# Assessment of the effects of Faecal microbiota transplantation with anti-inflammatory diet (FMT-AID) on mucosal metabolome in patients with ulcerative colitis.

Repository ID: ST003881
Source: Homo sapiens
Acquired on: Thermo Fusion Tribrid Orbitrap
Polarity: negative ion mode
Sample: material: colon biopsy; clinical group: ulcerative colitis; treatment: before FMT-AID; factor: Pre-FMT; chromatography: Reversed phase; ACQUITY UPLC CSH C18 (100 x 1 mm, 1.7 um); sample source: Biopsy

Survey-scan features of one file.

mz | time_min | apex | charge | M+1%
367.9276 | 1.91 | 1.5e4 | - | -
232.9149 | 1.91 | 1.4e4 | - | -
403.9040 | 1.91 | 1.3e4 | - | -
249.9617 | 1.91 | 1.3e4 | - | -
233.8779 | 1.91 | 1.3e4 | - | -
315.8336 | 1.91 | 1.1e4 | - | -
196.9846 | 1.91 | 1.0e4 | - | -
317.8307 | 1.91 | 9.1e3 | - | -
231.8714 | 1.91 | 8.3e3 | - | -
166.0590 | 1.91 | 7.2e3 | - | -
214.9882 | 1.94 | 9.1e4 | - | -
226.0123 | 1.94 | 7.7e4 | - | -
264.0741 | 1.94 | 7.1e4 | 1 | 11
247.9943 | 1.94 | 3.2e4 | - | -
216.9853 | 1.94 | 3.1e4 | - | -
290.9291 | 1.94 | 2.8e4 | - | -
282.0396 | 1.94 | 2.5e4 | - | -
348.0183 | 1.94 | 2.1e4 | - | -
176.8749 | 1.94 | 1.9e4 | - | -
129.0323 | 1.94 | 1.6e4 | - | -
183.8483 | 1.94 | 1.5e4 | - | -
160.0437 | 1.94 | 1.3e4 | - | -
210.0174 | 1.94 | 1.1e4 | - | -
121.9439 | 1.94 | 1.1e4 | - | -
281.0434 | 1.94 | 9.4e3 | - | -
257.9934 | 1.97 | 7.1e4 | - | -
288.1204 | 1.97 | 5.4e4 | - | -
136.8916 | 1.97 | 5.2e4 | - | -
203.0187 | 1.97 | 4.5e4 | - | -
257.0781 | 1.97 | 4.1e4 | - | -
279.0600 | 1.97 | 4.0e4 | - | -
227.9606 | 1.97 | 3.9e4 | - | -
111.0086 | 1.97 | 3.7e4 | - | -
213.0130 | 1.97 | 3.4e4 | - | -
272.9580 | 1.97 | 3.3e4 | - | -
128.0323 | 1.97 | 2.7e4 | - | -
264.0104 | 1.97 | 2.4e4 | - | -
247.9848 | 1.97 | 2.3e4 | - | -
325.9808 | 1.97 | 1.9e4 | - | -
264.9812 | 1.97 | 1.9e4 | - | -
238.0254 | 1.97 | 1.8e4 | - | -
267.9533 | 1.97 | 1.6e4 | - | -
308.0544 | 1.97 | 1.1e4 | - | -
315.0496 | 1.97 | 1.1e4 | - | -
74.0246 | 1.97 | 1.1e4 | - | -
80.9167 | 1.97 | 9.9e3 | - | -
302.0663 | 1.97 | 9.5e3 | - | -
201.0420 | 1.97 | 9.1e3 | - | -
207.0683 | 1.97 | 8.7e3 | - | -
406.1047 | 2.00 | 4.4e4 | - | -
280.0689 | 2.00 | 4.1e4 | - | -
375.0261 | 2.00 | 3.8e4 | - | -
271.0574 | 2.00 | 3.2e4 | - | -
358.0472 | 2.00 | 3.2e4 | - | -
271.0063 | 2.00 | 2.2e4 | - | -
128.0187 | 2.00 | 2.2e4 | - | -
360.0992 | 2.00 | 2.1e4 | - | -
238.9129 | 2.00 | 1.1e4 | - | -
161.0262 | 2.00 | 6.4e3 | - | -
130.0872 | 2.03 | 5.9e4 | - | -
91.0130 | 2.03 | 3.3e4 | - | -
267.0253 | 2.03 | 3.0e4 | - | -
156.9634 | 2.03 | 1.4e4 | - | -
126.0195 | 2.03 | 1.3e4 | - | -
399.0795 | 2.03 | 1.2e4 | - | -
474.0922 | 2.03 | 9.6e3 | - | -
326.9811 | 2.03 | 9.2e3 | - | -
268.0441 | 2.03 | 9.1e3 | - | -
443.0134 | 2.03 | 7.7e3 | - | -
280.9893 | 2.03 | 7.4e3 | - | -
155.0461 | 2.03 | 6.9e3 | - | -
251.9383 | 2.03 | 6.6e3 | - | -
289.9369 | 2.06 | 9.5e4 | - | -
155.0097 | 2.06 | 8.4e4 | - | -
275.0175 | 2.06 | 6.0e4 | - | -
164.9570 | 2.06 | 5.7e4 | - | -
244.0464 | 2.06 | 3.3e4 | - | -
290.0883 | 2.06 | 2.8e4 | - | -
145.0142 | 2.06 | 2.3e4 | - | -
226.9276 | 2.06 | 1.9e4 | - | -
266.0285 | 2.06 | 1.7e4 | - | -
172.9623 | 2.06 | 1.4e4 | - | -
370.9967 | 2.06 | 1.3e4 | - | -
231.0200 | 2.06 | 1.2e4 | - | -
250.0756 | 2.06 | 9.7e3 | - | -
177.0212 | 2.06 | 8.4e3 | - | -
114.0559 | 2.06 | 7.7e3 | - | -
236.9277 | 2.09 | 1.4e4 | - | -
259.0073 | 2.09 | 1.4e4 | - | -
148.9620 | 2.09 | 7.4e3 | - | -
245.9470 | 2.09 | 6.6e3 | - | -
106.0225 | 2.09 | 6.4e3 | - | -
242.0073 | 2.12 | 7.0e4 | - | -
237.9946 | 2.12 | 5.1e4 | - | -
117.0073 | 2.12 | 1.2e4 | - | -
231.1352 | 2.12 | 1.1e4 | - | -
443.1075 | 2.12 | 1.1e4 | - | -
269.0241 | 2.12 | 1.0e4 | - | -
383.1227 | 2.12 | 8.8e3 | - | -
236.9783 | 2.12 | 6.8e3 | - | -
